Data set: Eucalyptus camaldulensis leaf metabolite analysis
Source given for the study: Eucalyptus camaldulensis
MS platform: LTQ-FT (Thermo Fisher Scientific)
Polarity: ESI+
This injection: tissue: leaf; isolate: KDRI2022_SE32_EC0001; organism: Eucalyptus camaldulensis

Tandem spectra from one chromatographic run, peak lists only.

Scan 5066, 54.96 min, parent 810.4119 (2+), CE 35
mz 665.9979 intensity 161, mz 680.0023 intensity 548, mz 722.3842 intensity 105, mz 723.0308 intensity 68, mz 727.6406 intensity 57
mz 736.5030 intensity 1000, mz 788.0728 intensity 189, mz 793.2368 intensity 78, mz 994.4556 intensity 46, mz 1065.4786 intensity 81
mz 1164.5039 intensity 187, mz 1165.5503 intensity 79, mz 1221.5613 intensity 89, mz 1222.5962 intensity 39

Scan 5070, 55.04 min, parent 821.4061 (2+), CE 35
mz 668.5193 intensity 635, mz 676.9962 intensity 335, mz 682.2977 intensity 644, mz 682.9350 intensity 353, mz 733.6000 intensity 366
mz 739.0829 intensity 512, mz 799.2918 intensity 331, mz 804.1728 intensity 714, mz 812.6636 intensity 1000, mz 1133.5032 intensity 365
mz 1169.5059 intensity 441, mz 1226.4819 intensity 707, mz 1227.4690 intensity 299, mz 1246.5773 intensity 431

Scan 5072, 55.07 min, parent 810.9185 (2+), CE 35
mz 666.1118 intensity 156, mz 680.0367 intensity 505, mz 680.9240 intensity 36, mz 722.6538 intensity 145, mz 727.7280 intensity 56
mz 736.5938 intensity 1000, mz 737.4632 intensity 81, mz 788.0823 intensity 177, mz 793.2138 intensity 86, mz 1065.4419 intensity 76
mz 1164.5356 intensity 163, mz 1165.5649 intensity 108, mz 1221.5823 intensity 84, mz 1222.5969 intensity 47

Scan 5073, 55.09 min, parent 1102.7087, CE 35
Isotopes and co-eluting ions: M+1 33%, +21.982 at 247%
mz 339.0935 intensity 64, mz 485.3175 intensity 136, mz 486.3116 intensity 195, mz 607.3072 intensity 63, mz 608.3363 intensity 89
mz 647.3257 intensity 164, mz 648.3417 intensity 266, mz 665.3140 intensity 762, mz 666.3731 intensity 1000, mz 892.3625 intensity 134
mz 893.4325 intensity 74, mz 971.4901 intensity 63, mz 1044.5222 intensity 285, mz 1084.5713 intensity 458

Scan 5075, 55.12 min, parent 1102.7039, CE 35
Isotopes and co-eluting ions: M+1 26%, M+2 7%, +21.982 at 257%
mz 485.3052 intensity 167, mz 486.3420 intensity 181, mz 505.3397 intensity 57, mz 608.4891 intensity 104, mz 647.3182 intensity 213
mz 648.3434 intensity 198, mz 665.3160 intensity 646, mz 666.2887 intensity 1000, mz 892.3668 intensity 108, mz 893.3846 intensity 68
mz 971.2938 intensity 58, mz 1044.3313 intensity 286, mz 1074.6123 intensity 75, mz 1084.5854 intensity 363

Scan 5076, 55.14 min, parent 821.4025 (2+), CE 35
mz 478.2957 intensity 301, mz 668.6033 intensity 594, mz 677.1613 intensity 302, mz 682.3502 intensity 630, mz 724.9410 intensity 328
mz 733.6302 intensity 301, mz 738.9942 intensity 448, mz 799.0861 intensity 261, mz 804.6356 intensity 603, mz 812.7142 intensity 1000
mz 1133.5461 intensity 488, mz 1169.4579 intensity 516, mz 1226.5048 intensity 684, mz 1246.6486 intensity 438

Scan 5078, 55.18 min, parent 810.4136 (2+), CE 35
mz 665.8333 intensity 80, mz 666.4371 intensity 69, mz 680.0707 intensity 504, mz 722.3860 intensity 101, mz 723.0788 intensity 73
mz 736.5791 intensity 1000, mz 737.4354 intensity 83, mz 787.8405 intensity 139, mz 788.5367 intensity 112, mz 793.2696 intensity 101
mz 1065.4509 intensity 90, mz 1164.5288 intensity 186, mz 1165.5403 intensity 86, mz 1221.4912 intensity 73

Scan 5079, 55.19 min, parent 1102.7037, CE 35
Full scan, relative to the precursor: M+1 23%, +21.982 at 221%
mz 485.2249 intensity 176, mz 486.2434 intensity 259, mz 607.3101 intensity 95, mz 647.2739 intensity 209, mz 648.4146 intensity 286
mz 665.2939 intensity 773, mz 666.2933 intensity 1000, mz 860.4240 intensity 106, mz 892.5432 intensity 117, mz 989.5015 intensity 128
mz 1044.4990 intensity 424, mz 1074.6560 intensity 87, mz 1084.1227 intensity 130, mz 1084.7950 intensity 460

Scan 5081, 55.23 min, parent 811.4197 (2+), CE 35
mz 666.6180 intensity 136, mz 680.1845 intensity 552, mz 681.0268 intensity 172, mz 722.7809 intensity 146, mz 736.3025 intensity 328
mz 736.9855 intensity 1000, mz 788.2468 intensity 171, mz 788.9833 intensity 76, mz 794.0925 intensity 88, mz 1065.5076 intensity 64
mz 1066.5366 intensity 78, mz 1164.5211 intensity 140, mz 1165.5522 intensity 172, mz 1222.5812 intensity 69

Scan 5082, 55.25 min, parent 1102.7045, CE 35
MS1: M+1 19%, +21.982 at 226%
mz 339.3846 intensity 62, mz 485.3308 intensity 184, mz 486.3413 intensity 207, mz 607.3145 intensity 90, mz 608.4823 intensity 88
mz 647.3287 intensity 179, mz 648.3938 intensity 257, mz 665.2611 intensity 690, mz 666.3514 intensity 1000, mz 892.5264 intensity 111
mz 893.6262 intensity 86, mz 971.4119 intensity 57, mz 1044.3735 intensity 295, mz 1084.5396 intensity 425

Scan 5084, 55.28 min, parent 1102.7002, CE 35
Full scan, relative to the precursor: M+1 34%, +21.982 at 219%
mz 339.1332 intensity 68, mz 485.2350 intensity 126, mz 486.2967 intensity 171, mz 607.2016 intensity 115, mz 608.3528 intensity 73
mz 647.2302 intensity 154, mz 648.3735 intensity 208, mz 665.2949 intensity 628, mz 666.4152 intensity 1000, mz 892.4248 intensity 62
mz 893.3845 intensity 79, mz 971.5514 intensity 95, mz 1044.5525 intensity 246, mz 1084.5867 intensity 434

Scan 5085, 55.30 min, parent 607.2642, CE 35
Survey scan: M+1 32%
mz 363.2108 intensity 74, mz 395.1934 intensity 1000, mz 396.3310 intensity 86, mz 575.2485 intensity 22

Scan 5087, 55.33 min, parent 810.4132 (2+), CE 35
mz 665.8815 intensity 68, mz 666.5410 intensity 58, mz 679.8584 intensity 290, mz 680.5629 intensity 219, mz 722.3586 intensity 57
mz 723.0864 intensity 66, mz 736.5854 intensity 1000, mz 737.4415 intensity 79, mz 788.1250 intensity 175, mz 793.1993 intensity 69
mz 1065.4684 intensity 65, mz 1164.5127 intensity 149, mz 1165.5842 intensity 99, mz 1221.5049 intensity 65

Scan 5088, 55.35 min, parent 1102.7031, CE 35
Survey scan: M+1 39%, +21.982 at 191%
mz 339.2011 intensity 73, mz 485.3342 intensity 157, mz 486.2830 intensity 154, mz 487.3163 intensity 110, mz 607.3613 intensity 56
mz 608.3650 intensity 118, mz 647.3591 intensity 248, mz 648.4304 intensity 284, mz 665.2759 intensity 661, mz 666.3535 intensity 1000
mz 893.6196 intensity 60, mz 989.3890 intensity 69, mz 1044.3813 intensity 209, mz 1084.6011 intensity 476

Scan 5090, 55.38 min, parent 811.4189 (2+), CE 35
mz 666.1738 intensity 149, mz 680.1048 intensity 503, mz 680.9792 intensity 123, mz 722.7370 intensity 149, mz 736.6537 intensity 1000
mz 737.4739 intensity 218, mz 788.2543 intensity 188, mz 793.6299 intensity 77, mz 801.7011 intensity 59, mz 1065.4602 intensity 64
mz 1164.5405 intensity 158, mz 1165.5613 intensity 125, mz 1221.5201 intensity 53, mz 1222.6284 intensity 54

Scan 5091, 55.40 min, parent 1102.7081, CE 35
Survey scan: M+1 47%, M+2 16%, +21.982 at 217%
mz 485.3485 intensity 136, mz 486.2327 intensity 224, mz 487.2895 intensity 75, mz 607.2408 intensity 54, mz 608.3640 intensity 97
mz 647.2501 intensity 264, mz 648.4122 intensity 269, mz 665.2538 intensity 691, mz 666.3598 intensity 1000, mz 834.5181 intensity 63
mz 892.3776 intensity 75, mz 893.2256 intensity 88, mz 1044.5277 intensity 301, mz 1084.5312 intensity 450

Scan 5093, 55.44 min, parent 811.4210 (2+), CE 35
mz 666.1988 intensity 144, mz 680.1502 intensity 609, mz 680.9771 intensity 139, mz 722.7571 intensity 183, mz 728.0305 intensity 69
mz 736.3745 intensity 409, mz 737.0583 intensity 1000, mz 788.2342 intensity 212, mz 789.0330 intensity 67, mz 794.0125 intensity 67
mz 1065.4717 intensity 70, mz 1164.5321 intensity 149, mz 1165.5950 intensity 156, mz 1222.5618 intensity 78

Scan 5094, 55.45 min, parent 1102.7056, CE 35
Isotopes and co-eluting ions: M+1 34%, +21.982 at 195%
mz 339.2891 intensity 65, mz 485.2842 intensity 141, mz 486.3420 intensity 267, mz 607.3352 intensity 86, mz 608.2943 intensity 127
mz 647.3510 intensity 161, mz 648.3599 intensity 277, mz 665.2394 intensity 850, mz 666.3397 intensity 1000, mz 892.4933 intensity 173
mz 893.4958 intensity 90, mz 971.4834 intensity 83, mz 1044.5387 intensity 262, mz 1084.5804 intensity 544

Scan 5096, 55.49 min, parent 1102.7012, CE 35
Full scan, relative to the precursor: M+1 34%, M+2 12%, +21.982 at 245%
mz 485.3091 intensity 171, mz 486.2999 intensity 293, mz 607.3286 intensity 111, mz 608.2754 intensity 125, mz 647.3671 intensity 201
mz 648.3738 intensity 335, mz 665.2760 intensity 766, mz 666.2855 intensity 1000, mz 892.5205 intensity 139, mz 893.4049 intensity 97
mz 971.4457 intensity 127, mz 989.3884 intensity 80, mz 1044.5482 intensity 431, mz 1084.5269 intensity 602

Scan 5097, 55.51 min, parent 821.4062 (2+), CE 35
mz 668.5893 intensity 791, mz 682.4930 intensity 1000, mz 702.0032 intensity 264, mz 738.8245 intensity 387, mz 799.2386 intensity 348
mz 803.8922 intensity 384, mz 804.5248 intensity 568, mz 812.4221 intensity 448, mz 813.1342 intensity 821, mz 1133.5177 intensity 397
mz 1169.4993 intensity 501, mz 1226.5802 intensity 650, mz 1227.5149 intensity 310, mz 1246.6183 intensity 322

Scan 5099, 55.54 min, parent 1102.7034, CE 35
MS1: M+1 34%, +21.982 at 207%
mz 485.2933 intensity 106, mz 486.2885 intensity 218, mz 607.2343 intensity 77, mz 608.4408 intensity 72, mz 647.2544 intensity 165
mz 648.3121 intensity 199, mz 665.2973 intensity 686, mz 666.3730 intensity 1000, mz 746.2207 intensity 80, mz 892.3579 intensity 110
mz 893.3848 intensity 101, mz 989.3346 intensity 64, mz 1044.4255 intensity 290, mz 1084.5459 intensity 402

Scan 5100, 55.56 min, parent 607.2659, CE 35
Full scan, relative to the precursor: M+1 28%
mz 363.2778 intensity 98, mz 395.2310 intensity 1000, mz 396.2188 intensity 109, mz 575.3338 intensity 30

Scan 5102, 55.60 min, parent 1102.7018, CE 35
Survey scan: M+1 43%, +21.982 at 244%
mz 485.2945 intensity 145, mz 486.2953 intensity 212, mz 487.3541 intensity 63, mz 505.2936 intensity 64, mz 608.3772 intensity 90
mz 647.3146 intensity 172, mz 648.3223 intensity 211, mz 665.2809 intensity 548, mz 666.3289 intensity 1000, mz 892.4783 intensity 109
mz 893.3772 intensity 62, mz 971.4313 intensity 75, mz 1044.5018 intensity 183, mz 1084.5446 intensity 477

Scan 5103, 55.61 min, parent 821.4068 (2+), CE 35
mz 668.4560 intensity 650, mz 682.5287 intensity 1000, mz 690.9370 intensity 378, mz 725.1329 intensity 357, mz 733.5716 intensity 355
mz 738.9984 intensity 411, mz 799.0523 intensity 389, mz 804.5562 intensity 763, mz 812.7184 intensity 962, mz 1133.5732 intensity 458
mz 1169.5630 intensity 457, mz 1226.5333 intensity 584, mz 1246.6447 intensity 453, mz 1247.6080 intensity 374

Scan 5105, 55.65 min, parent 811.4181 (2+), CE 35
mz 666.1443 intensity 138, mz 680.1314 intensity 512, mz 681.0008 intensity 102, mz 722.7343 intensity 139, mz 736.6494 intensity 1000
mz 737.4830 intensity 228, mz 788.2739 intensity 198, mz 793.2754 intensity 60, mz 794.1059 intensity 58, mz 801.7565 intensity 69
mz 1065.5066 intensity 57, mz 1164.5208 intensity 148, mz 1165.5571 intensity 145, mz 1221.5889 intensity 58

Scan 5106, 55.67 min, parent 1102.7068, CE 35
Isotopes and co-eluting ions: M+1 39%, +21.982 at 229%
mz 339.1793 intensity 72, mz 485.2494 intensity 118, mz 486.3277 intensity 216, mz 607.3724 intensity 65, mz 608.3322 intensity 83
mz 647.2826 intensity 156, mz 648.3738 intensity 224, mz 665.3129 intensity 844, mz 666.3871 intensity 1000, mz 892.4409 intensity 152
mz 1043.4705 intensity 74, mz 1044.4990 intensity 278, mz 1084.1337 intensity 122, mz 1084.7473 intensity 357

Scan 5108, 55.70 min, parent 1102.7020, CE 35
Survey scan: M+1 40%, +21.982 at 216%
mz 339.0711 intensity 92, mz 485.3515 intensity 188, mz 486.3343 intensity 154, mz 608.2676 intensity 72, mz 647.2533 intensity 197
mz 648.4956 intensity 250, mz 665.2712 intensity 577, mz 666.3566 intensity 1000, mz 891.8987 intensity 66, mz 892.6011 intensity 85
mz 893.5612 intensity 69, mz 971.4076 intensity 75, mz 1044.4803 intensity 259, mz 1084.6479 intensity 412

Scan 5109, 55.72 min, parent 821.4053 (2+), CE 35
mz 668.2822 intensity 717, mz 682.2310 intensity 1000, mz 702.1431 intensity 440, mz 725.0939 intensity 472, mz 733.5581 intensity 618
mz 739.0225 intensity 625, mz 799.1136 intensity 472, mz 804.1590 intensity 919, mz 812.4496 intensity 587, mz 813.1506 intensity 901
mz 1133.4463 intensity 536, mz 1169.5035 intensity 564, mz 1226.5011 intensity 591, mz 1246.6322 intensity 683

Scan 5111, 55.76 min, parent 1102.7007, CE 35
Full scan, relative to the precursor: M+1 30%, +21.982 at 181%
mz 485.3323 intensity 175, mz 486.2901 intensity 218, mz 504.3093 intensity 73, mz 608.3260 intensity 127, mz 647.2704 intensity 151
mz 648.2706 intensity 257, mz 665.3358 intensity 747, mz 666.3033 intensity 1000, mz 892.3828 intensity 93, mz 893.2916 intensity 101
mz 971.4110 intensity 88, mz 1044.3323 intensity 317, mz 1084.1052 intensity 124, mz 1084.7321 intensity 378

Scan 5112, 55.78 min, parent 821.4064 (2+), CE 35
mz 668.4749 intensity 805, mz 682.5770 intensity 1000, mz 725.0428 intensity 370, mz 733.6401 intensity 446, mz 739.0308 intensity 628
mz 799.1875 intensity 342, mz 804.1932 intensity 631, mz 812.4417 intensity 513, mz 813.0912 intensity 763, mz 1133.4768 intensity 350
mz 1169.4838 intensity 489, mz 1226.5225 intensity 652, mz 1227.5164 intensity 327, mz 1246.6066 intensity 438

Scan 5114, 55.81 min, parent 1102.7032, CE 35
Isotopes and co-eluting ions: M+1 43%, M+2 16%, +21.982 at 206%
mz 339.2736 intensity 62, mz 485.2501 intensity 213, mz 486.3067 intensity 173, mz 607.2181 intensity 114, mz 608.2437 intensity 94
mz 647.3527 intensity 224, mz 648.3944 intensity 238, mz 665.2778 intensity 815, mz 666.3025 intensity 1000, mz 892.3643 intensity 87
mz 893.3710 intensity 129, mz 989.3467 intensity 74, mz 1044.4604 intensity 318, mz 1084.6759 intensity 434

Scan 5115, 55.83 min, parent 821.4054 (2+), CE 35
mz 668.5954 intensity 565, mz 682.3631 intensity 405, mz 682.9735 intensity 283, mz 691.0178 intensity 203, mz 739.0736 intensity 345
mz 804.2319 intensity 465, mz 805.1526 intensity 207, mz 812.6853 intensity 1000, mz 813.5285 intensity 258, mz 1133.6194 intensity 235
mz 1169.4985 intensity 346, mz 1226.4736 intensity 341, mz 1246.5775 intensity 256, mz 1247.5880 intensity 203

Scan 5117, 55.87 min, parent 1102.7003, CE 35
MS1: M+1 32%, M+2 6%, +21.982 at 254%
mz 339.1687 intensity 82, mz 485.2632 intensity 167, mz 486.2409 intensity 90, mz 607.2987 intensity 72, mz 608.3795 intensity 99
mz 647.2003 intensity 172, mz 648.4728 intensity 276, mz 665.2665 intensity 681, mz 666.3719 intensity 1000, mz 892.4565 intensity 87
mz 971.4329 intensity 72, mz 1044.4312 intensity 246, mz 1084.0059 intensity 89, mz 1084.6487 intensity 417

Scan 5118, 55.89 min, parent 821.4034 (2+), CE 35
mz 478.2546 intensity 220, mz 668.5609 intensity 602, mz 682.5399 intensity 886, mz 739.0191 intensity 416, mz 799.1942 intensity 245
mz 804.3687 intensity 617, mz 812.6524 intensity 1000, mz 813.6821 intensity 301, mz 1133.5225 intensity 312, mz 1169.4768 intensity 381
mz 1170.5271 intensity 220, mz 1226.4590 intensity 386, mz 1227.4224 intensity 278, mz 1246.5658 intensity 382

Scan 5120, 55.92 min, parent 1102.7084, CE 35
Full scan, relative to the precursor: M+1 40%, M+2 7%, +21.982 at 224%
mz 339.2487 intensity 52, mz 485.4360 intensity 143, mz 486.3084 intensity 192, mz 647.3750 intensity 213, mz 648.4134 intensity 260
mz 665.3070 intensity 539, mz 666.3464 intensity 1000, mz 892.2642 intensity 115, mz 893.3722 intensity 115, mz 971.4794 intensity 76
mz 989.4993 intensity 42, mz 1043.3555 intensity 48, mz 1044.4257 intensity 280, mz 1084.6947 intensity 532

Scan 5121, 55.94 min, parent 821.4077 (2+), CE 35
mz 478.2375 intensity 259, mz 668.3176 intensity 444, mz 677.1374 intensity 284, mz 682.4824 intensity 1000, mz 690.8586 intensity 272
mz 733.6424 intensity 327, mz 738.7993 intensity 264, mz 804.1555 intensity 575, mz 812.7038 intensity 688, mz 1133.5542 intensity 330
mz 1169.5029 intensity 324, mz 1226.5264 intensity 485, mz 1246.4979 intensity 307, mz 1247.6166 intensity 232

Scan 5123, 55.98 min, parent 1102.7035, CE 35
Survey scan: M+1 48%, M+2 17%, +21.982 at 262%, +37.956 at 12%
mz 372.3691 intensity 61, mz 391.2978 intensity 57, mz 485.2938 intensity 112, mz 486.3617 intensity 219, mz 607.3030 intensity 87
mz 608.3690 intensity 136, mz 647.2770 intensity 148, mz 648.3094 intensity 167, mz 665.2880 intensity 719, mz 666.3733 intensity 1000
mz 892.3584 intensity 116, mz 893.3688 intensity 139, mz 1044.4940 intensity 330, mz 1084.7327 intensity 339

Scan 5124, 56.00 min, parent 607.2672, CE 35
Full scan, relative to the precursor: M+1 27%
mz 363.1927 intensity 85, mz 395.1879 intensity 1000, mz 396.2900 intensity 101, mz 575.1888 intensity 27

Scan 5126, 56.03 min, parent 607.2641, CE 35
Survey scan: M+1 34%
mz 363.2487 intensity 97, mz 395.2393 intensity 1000, mz 396.3414 intensity 81, mz 575.2599 intensity 36

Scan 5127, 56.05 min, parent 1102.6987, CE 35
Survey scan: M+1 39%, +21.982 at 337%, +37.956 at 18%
mz 339.3668 intensity 75, mz 485.3613 intensity 157, mz 486.3680 intensity 226, mz 607.2776 intensity 91, mz 632.4329 intensity 66
mz 647.5677 intensity 239, mz 648.4261 intensity 241, mz 665.2621 intensity 691, mz 666.4017 intensity 1000, mz 893.3574 intensity 146
mz 971.3619 intensity 82, mz 1043.7299 intensity 87, mz 1044.5796 intensity 293, mz 1084.6182 intensity 619

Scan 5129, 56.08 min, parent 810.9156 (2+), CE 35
mz 665.8787 intensity 146, mz 666.5059 intensity 110, mz 679.8560 intensity 513, mz 680.4926 intensity 347, mz 722.6048 intensity 219
mz 727.6902 intensity 83, mz 736.3831 intensity 1000, mz 736.9916 intensity 688, mz 788.1103 intensity 306, mz 793.2084 intensity 125
mz 1065.5000 intensity 129, mz 1164.5309 intensity 277, mz 1165.5614 intensity 140, mz 1221.5380 intensity 114

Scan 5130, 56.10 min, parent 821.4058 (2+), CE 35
mz 668.2897 intensity 349, mz 668.9006 intensity 229, mz 677.0706 intensity 273, mz 682.4584 intensity 708, mz 702.0543 intensity 202
mz 733.4758 intensity 208, mz 738.8345 intensity 209, mz 799.0988 intensity 257, mz 804.2354 intensity 594, mz 812.6902 intensity 1000
mz 1133.5670 intensity 318, mz 1169.5490 intensity 276, mz 1226.4855 intensity 370, mz 1246.5508 intensity 283

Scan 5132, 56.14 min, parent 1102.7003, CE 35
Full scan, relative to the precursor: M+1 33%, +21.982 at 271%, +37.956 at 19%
mz 339.2152 intensity 86, mz 485.2186 intensity 115, mz 486.3854 intensity 194, mz 504.3796 intensity 82, mz 647.2930 intensity 173
mz 648.2397 intensity 234, mz 665.3330 intensity 1000, mz 666.4113 intensity 967, mz 746.2717 intensity 115, mz 892.4463 intensity 101
mz 893.4276 intensity 94, mz 971.5109 intensity 81, mz 1044.5648 intensity 304, mz 1084.5774 intensity 492

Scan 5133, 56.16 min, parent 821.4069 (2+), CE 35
mz 668.4789 intensity 622, mz 677.0805 intensity 365, mz 682.2348 intensity 740, mz 682.9539 intensity 394, mz 733.5980 intensity 414
mz 738.9820 intensity 514, mz 799.1906 intensity 308, mz 804.1577 intensity 591, mz 812.6795 intensity 1000, mz 1133.4912 intensity 400
mz 1169.4752 intensity 352, mz 1226.5254 intensity 597, mz 1227.5704 intensity 268, mz 1246.5709 intensity 362

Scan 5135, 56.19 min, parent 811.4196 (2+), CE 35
mz 666.1866 intensity 143, mz 679.7925 intensity 147, mz 680.4011 intensity 383, mz 681.0582 intensity 121, mz 723.1229 intensity 121
mz 728.0591 intensity 86, mz 736.7626 intensity 1000, mz 737.4863 intensity 322, mz 788.2735 intensity 195, mz 788.9869 intensity 77
mz 793.5868 intensity 104, mz 1164.5239 intensity 106, mz 1165.5413 intensity 192, mz 1222.5989 intensity 95

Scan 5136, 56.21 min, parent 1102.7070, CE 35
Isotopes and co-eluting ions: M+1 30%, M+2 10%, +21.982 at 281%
mz 339.2000 intensity 80, mz 485.3218 intensity 233, mz 486.2958 intensity 190, mz 487.2920 intensity 75, mz 607.5156 intensity 61
mz 608.4297 intensity 104, mz 647.3738 intensity 219, mz 648.3757 intensity 297, mz 665.3153 intensity 708, mz 666.3749 intensity 1000
mz 892.5719 intensity 96, mz 971.4513 intensity 85, mz 1044.2959 intensity 273, mz 1084.5439 intensity 393

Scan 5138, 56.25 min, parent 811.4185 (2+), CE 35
mz 666.1379 intensity 113, mz 680.1462 intensity 499, mz 680.8901 intensity 97, mz 722.5251 intensity 83, mz 723.2032 intensity 104
mz 736.6689 intensity 1000, mz 737.4958 intensity 232, mz 788.1880 intensity 168, mz 789.0074 intensity 63, mz 801.7526 intensity 66
mz 1065.5011 intensity 68, mz 1164.5140 intensity 129, mz 1165.5477 intensity 144, mz 1221.5566 intensity 63

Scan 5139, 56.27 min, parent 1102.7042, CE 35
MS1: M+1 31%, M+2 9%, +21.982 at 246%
mz 339.2591 intensity 69, mz 485.3019 intensity 159, mz 486.2936 intensity 141, mz 599.6792 intensity 63, mz 607.4490 intensity 59
mz 608.3588 intensity 65, mz 632.8262 intensity 54, mz 647.3311 intensity 163, mz 648.3438 intensity 279, mz 665.3654 intensity 708
mz 666.3408 intensity 1000, mz 892.2627 intensity 191, mz 1044.5333 intensity 261, mz 1084.6301 intensity 427

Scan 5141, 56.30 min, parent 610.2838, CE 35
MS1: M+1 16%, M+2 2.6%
mz 195.0785 intensity 129, mz 236.1795 intensity 62, mz 365.2509 intensity 95, mz 366.2158 intensity 69, mz 368.1832 intensity 92
mz 369.2429 intensity 45, mz 397.2286 intensity 694, mz 398.2556 intensity 417, mz 436.1174 intensity 176, mz 437.2795 intensity 58
mz 448.2163 intensity 1000, mz 449.2222 intensity 512, mz 577.2770 intensity 143, mz 578.3621 intensity 147

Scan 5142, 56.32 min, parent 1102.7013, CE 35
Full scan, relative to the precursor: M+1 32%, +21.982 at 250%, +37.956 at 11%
mz 485.2561 intensity 180, mz 486.2495 intensity 253, mz 504.2473 intensity 47, mz 514.1008 intensity 52, mz 608.3536 intensity 121
mz 647.3526 intensity 175, mz 648.4099 intensity 286, mz 665.3022 intensity 725, mz 666.2443 intensity 1000, mz 892.4615 intensity 106
mz 893.4608 intensity 75, mz 989.5583 intensity 42, mz 1044.5039 intensity 305, mz 1084.5581 intensity 444

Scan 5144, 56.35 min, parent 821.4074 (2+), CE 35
mz 668.3416 intensity 413, mz 682.5478 intensity 688, mz 691.1542 intensity 393, mz 725.0397 intensity 358, mz 733.6670 intensity 360
mz 739.0274 intensity 490, mz 799.0399 intensity 329, mz 804.2341 intensity 781, mz 812.6838 intensity 1000, mz 1133.4813 intensity 354
mz 1169.4797 intensity 381, mz 1226.4924 intensity 408, mz 1227.4851 intensity 298, mz 1246.6014 intensity 319

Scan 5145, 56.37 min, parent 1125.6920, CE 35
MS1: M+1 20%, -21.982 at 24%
mz 865.4670 intensity 25, mz 995.5784 intensity 32, mz 996.5565 intensity 66, mz 1039.6785 intensity 35, mz 1066.6033 intensity 385
mz 1067.6305 intensity 1000, mz 1097.6895 intensity 24, mz 1106.6023 intensity 68, mz 1107.6660 intensity 249

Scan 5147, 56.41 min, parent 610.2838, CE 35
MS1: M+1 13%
mz 195.1116 intensity 153, mz 236.1308 intensity 82, mz 365.2258 intensity 101, mz 366.2460 intensity 94, mz 368.2625 intensity 99
mz 369.2865 intensity 50, mz 397.2571 intensity 709, mz 398.2556 intensity 511, mz 436.2089 intensity 135, mz 437.2329 intensity 76
mz 448.2224 intensity 1000, mz 449.3006 intensity 640, mz 577.3389 intensity 146, mz 578.3199 intensity 183

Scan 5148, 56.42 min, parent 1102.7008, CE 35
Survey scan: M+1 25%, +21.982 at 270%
mz 339.1782 intensity 92, mz 485.2793 intensity 166, mz 486.2881 intensity 200, mz 608.4147 intensity 124, mz 647.3880 intensity 164
mz 648.3714 intensity 213, mz 665.3170 intensity 704, mz 666.2686 intensity 1000, mz 892.2256 intensity 115, mz 971.4249 intensity 104
mz 1043.8662 intensity 72, mz 1044.6298 intensity 162, mz 1083.9775 intensity 72, mz 1084.7037 intensity 381

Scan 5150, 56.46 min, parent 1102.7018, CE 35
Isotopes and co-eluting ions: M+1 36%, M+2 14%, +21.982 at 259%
mz 485.3664 intensity 145, mz 486.3588 intensity 218, mz 607.2814 intensity 80, mz 608.3467 intensity 84, mz 647.3149 intensity 240
mz 648.4347 intensity 219, mz 665.3284 intensity 705, mz 666.3005 intensity 1000, mz 892.6351 intensity 65, mz 893.4214 intensity 61
mz 971.4364 intensity 89, mz 1044.6005 intensity 243, mz 1084.0525 intensity 86, mz 1084.7151 intensity 432

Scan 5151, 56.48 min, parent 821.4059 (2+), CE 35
mz 478.2802 intensity 222, mz 648.3953 intensity 212, mz 668.5869 intensity 485, mz 677.0757 intensity 387, mz 682.4543 intensity 774
mz 738.7870 intensity 301, mz 803.9064 intensity 218, mz 804.6674 intensity 593, mz 812.6953 intensity 1000, mz 1133.4878 intensity 272
mz 1169.4880 intensity 428, mz 1226.4700 intensity 443, mz 1227.5048 intensity 251, mz 1246.6041 intensity 333

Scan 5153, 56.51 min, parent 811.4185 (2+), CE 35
mz 666.1943 intensity 128, mz 680.2131 intensity 495, mz 681.0519 intensity 105, mz 722.7892 intensity 135, mz 736.7416 intensity 1000
mz 737.4896 intensity 333, mz 788.2781 intensity 134, mz 789.0088 intensity 76, mz 794.0340 intensity 100, mz 1066.4266 intensity 73
mz 1164.5087 intensity 103, mz 1165.5297 intensity 172, mz 1166.5443 intensity 59, mz 1222.5450 intensity 78

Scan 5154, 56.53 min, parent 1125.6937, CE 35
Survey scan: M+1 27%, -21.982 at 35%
mz 995.6724 intensity 23, mz 996.6237 intensity 56, mz 1039.7258 intensity 28, mz 1065.8612 intensity 52, mz 1066.6799 intensity 321
mz 1067.6421 intensity 1000, mz 1097.7191 intensity 40, mz 1106.7993 intensity 80, mz 1107.6542 intensity 260

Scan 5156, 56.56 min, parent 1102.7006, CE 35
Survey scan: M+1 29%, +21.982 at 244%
mz 339.1780 intensity 61, mz 485.2039 intensity 124, mz 486.2173 intensity 184, mz 504.1881 intensity 69, mz 607.3850 intensity 101
mz 608.1771 intensity 60, mz 647.3349 intensity 297, mz 648.4147 intensity 297, mz 665.2761 intensity 729, mz 666.3513 intensity 1000
mz 892.3129 intensity 86, mz 893.3730 intensity 110, mz 1044.4332 intensity 320, mz 1084.5270 intensity 411

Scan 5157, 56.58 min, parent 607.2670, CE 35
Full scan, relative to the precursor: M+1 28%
mz 363.2270 intensity 83, mz 395.2386 intensity 1000, mz 396.3850 intensity 102, mz 575.3501 intensity 33

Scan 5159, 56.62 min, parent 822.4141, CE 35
mz 668.6949 intensity 428, mz 669.6026 intensity 239, mz 677.2504 intensity 317, mz 682.9791 intensity 758, mz 691.3441 intensity 274
mz 702.2850 intensity 257, mz 733.7944 intensity 190, mz 739.2101 intensity 322, mz 792.1050 intensity 214, mz 799.3637 intensity 228
mz 804.7695 intensity 771, mz 805.6057 intensity 284, mz 812.8289 intensity 620, mz 813.5424 intensity 1000

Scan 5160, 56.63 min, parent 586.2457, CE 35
mz 396.6517 intensity 438, mz 457.1824 intensity 518, mz 483.9078 intensity 1000, mz 494.4769 intensity 349, mz 569.4062 intensity 104

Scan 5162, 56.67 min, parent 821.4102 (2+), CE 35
mz 668.2614 intensity 348, mz 668.9158 intensity 389, mz 682.3129 intensity 595, mz 691.1142 intensity 382, mz 724.9500 intensity 291
mz 733.6132 intensity 361, mz 738.9860 intensity 488, mz 799.0151 intensity 446, mz 804.2841 intensity 776, mz 812.7291 intensity 1000
mz 1133.5029 intensity 355, mz 1169.4961 intensity 506, mz 1226.4812 intensity 549, mz 1246.5292 intensity 498

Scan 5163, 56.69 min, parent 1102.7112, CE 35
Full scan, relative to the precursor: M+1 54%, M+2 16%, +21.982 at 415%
mz 339.1908 intensity 67, mz 485.2692 intensity 151, mz 486.2204 intensity 185, mz 536.2444 intensity 65, mz 607.2695 intensity 81
mz 608.2841 intensity 79, mz 647.3041 intensity 80, mz 648.3845 intensity 368, mz 665.2966 intensity 573, mz 666.3446 intensity 1000
mz 892.8762 intensity 125, mz 971.5303 intensity 76, mz 1044.5161 intensity 312, mz 1084.6577 intensity 457

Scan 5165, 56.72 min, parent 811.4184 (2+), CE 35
mz 666.2385 intensity 141, mz 680.2281 intensity 509, mz 681.0809 intensity 98, mz 722.6965 intensity 132, mz 736.7308 intensity 1000
mz 737.5183 intensity 189, mz 788.2735 intensity 192, mz 793.6993 intensity 80, mz 801.8092 intensity 62, mz 1065.4714 intensity 55
mz 1164.5291 intensity 123, mz 1165.5415 intensity 168, mz 1221.6184 intensity 54, mz 1222.6393 intensity 62

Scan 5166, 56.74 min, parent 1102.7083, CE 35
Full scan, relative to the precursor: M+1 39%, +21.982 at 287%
mz 485.3181 intensity 111, mz 486.1921 intensity 161, mz 487.2381 intensity 58, mz 514.2448 intensity 50, mz 608.2440 intensity 74
mz 647.2819 intensity 124, mz 648.3110 intensity 201, mz 665.3042 intensity 608, mz 666.3866 intensity 1000, mz 834.3582 intensity 48
mz 892.3555 intensity 123, mz 893.3777 intensity 62, mz 1044.4419 intensity 255, mz 1084.5762 intensity 344

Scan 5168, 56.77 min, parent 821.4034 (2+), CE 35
mz 478.2660 intensity 201, mz 668.6188 intensity 413, mz 676.8622 intensity 213, mz 682.2527 intensity 366, mz 682.9421 intensity 258
mz 733.5412 intensity 306, mz 738.8098 intensity 312, mz 804.2210 intensity 728, mz 812.6140 intensity 1000, mz 1133.6180 intensity 372
mz 1169.5054 intensity 488, mz 1226.5000 intensity 408, mz 1227.5510 intensity 197, mz 1246.6495 intensity 356

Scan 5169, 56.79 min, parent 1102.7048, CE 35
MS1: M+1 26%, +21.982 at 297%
mz 339.2073 intensity 71, mz 372.1669 intensity 58, mz 485.3672 intensity 186, mz 486.2896 intensity 154, mz 607.1656 intensity 59
mz 608.3970 intensity 106, mz 647.3652 intensity 140, mz 648.4354 intensity 290, mz 665.2569 intensity 695, mz 666.3540 intensity 1000
mz 892.4561 intensity 79, mz 971.5819 intensity 91, mz 1044.3662 intensity 195, mz 1084.6183 intensity 512

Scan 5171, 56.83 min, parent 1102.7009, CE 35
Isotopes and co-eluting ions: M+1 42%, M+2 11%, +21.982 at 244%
mz 485.2305 intensity 182, mz 486.2718 intensity 263, mz 607.3134 intensity 120, mz 608.3511 intensity 137, mz 647.3143 intensity 202
mz 648.2297 intensity 314, mz 665.2665 intensity 781, mz 666.2703 intensity 1000, mz 892.2706 intensity 72, mz 893.4127 intensity 97
mz 971.5825 intensity 109, mz 989.4531 intensity 73, mz 1044.3248 intensity 320, mz 1084.5369 intensity 548

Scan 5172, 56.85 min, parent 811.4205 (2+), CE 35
mz 666.2133 intensity 145, mz 680.1782 intensity 474, mz 680.9594 intensity 126, mz 723.1130 intensity 116, mz 736.7303 intensity 1000
mz 737.5161 intensity 202, mz 788.2239 intensity 143, mz 789.1058 intensity 61, mz 794.0273 intensity 83, mz 801.8631 intensity 56
mz 1066.4491 intensity 63, mz 1164.5295 intensity 115, mz 1165.5659 intensity 148, mz 1222.6251 intensity 65

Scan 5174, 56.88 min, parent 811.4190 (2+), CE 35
mz 666.1847 intensity 165, mz 680.1702 intensity 598, mz 681.0381 intensity 146, mz 722.7381 intensity 163, mz 736.3237 intensity 431
mz 737.0196 intensity 1000, mz 788.2654 intensity 204, mz 789.0901 intensity 64, mz 794.0333 intensity 83, mz 801.8004 intensity 66
mz 1066.4871 intensity 74, mz 1164.5300 intensity 158, mz 1165.5305 intensity 184, mz 1222.5945 intensity 86

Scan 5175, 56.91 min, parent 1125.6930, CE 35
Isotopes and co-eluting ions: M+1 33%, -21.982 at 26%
mz 995.8041 intensity 31, mz 996.6052 intensity 60, mz 1039.6525 intensity 35, mz 1065.5941 intensity 37, mz 1066.6444 intensity 441
mz 1067.6354 intensity 1000, mz 1097.6216 intensity 32, mz 1106.8489 intensity 110, mz 1107.7051 intensity 219

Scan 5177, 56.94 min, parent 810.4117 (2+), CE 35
mz 665.9875 intensity 140, mz 679.9869 intensity 565, mz 722.5806 intensity 170, mz 728.0020 intensity 42, mz 736.5143 intensity 1000
mz 787.8764 intensity 110, mz 788.5053 intensity 64, mz 793.5425 intensity 60, mz 994.4384 intensity 52, mz 1065.4821 intensity 85
mz 1164.5134 intensity 210, mz 1165.6178 intensity 80, mz 1221.5065 intensity 90, mz 1222.6411 intensity 43

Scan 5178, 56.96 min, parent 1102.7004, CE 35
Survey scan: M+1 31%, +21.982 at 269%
mz 485.2333 intensity 187, mz 486.2785 intensity 240, mz 487.3043 intensity 79, mz 504.2951 intensity 108, mz 608.3728 intensity 100
mz 647.3007 intensity 135, mz 648.3742 intensity 351, mz 665.2656 intensity 685, mz 666.4013 intensity 1000, mz 892.3943 intensity 137
mz 893.3881 intensity 106, mz 971.6986 intensity 102, mz 1044.3708 intensity 349, mz 1084.6980 intensity 515

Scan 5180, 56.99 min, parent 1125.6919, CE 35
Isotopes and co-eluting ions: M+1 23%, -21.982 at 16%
mz 865.6450 intensity 21, mz 995.6711 intensity 37, mz 996.6560 intensity 84, mz 1039.6310 intensity 48, mz 1066.5591 intensity 381
mz 1067.6326 intensity 1000, mz 1097.7356 intensity 25, mz 1106.9089 intensity 89, mz 1107.6917 intensity 254

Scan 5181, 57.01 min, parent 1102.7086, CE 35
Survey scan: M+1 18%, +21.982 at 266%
mz 391.2885 intensity 89, mz 485.1841 intensity 178, mz 486.3145 intensity 312, mz 487.2615 intensity 114, mz 607.3411 intensity 155
mz 608.4043 intensity 117, mz 647.3135 intensity 255, mz 648.4275 intensity 271, mz 665.2195 intensity 833, mz 666.3563 intensity 1000
mz 892.4894 intensity 133, mz 971.5258 intensity 92, mz 1044.6013 intensity 332, mz 1084.6050 intensity 646
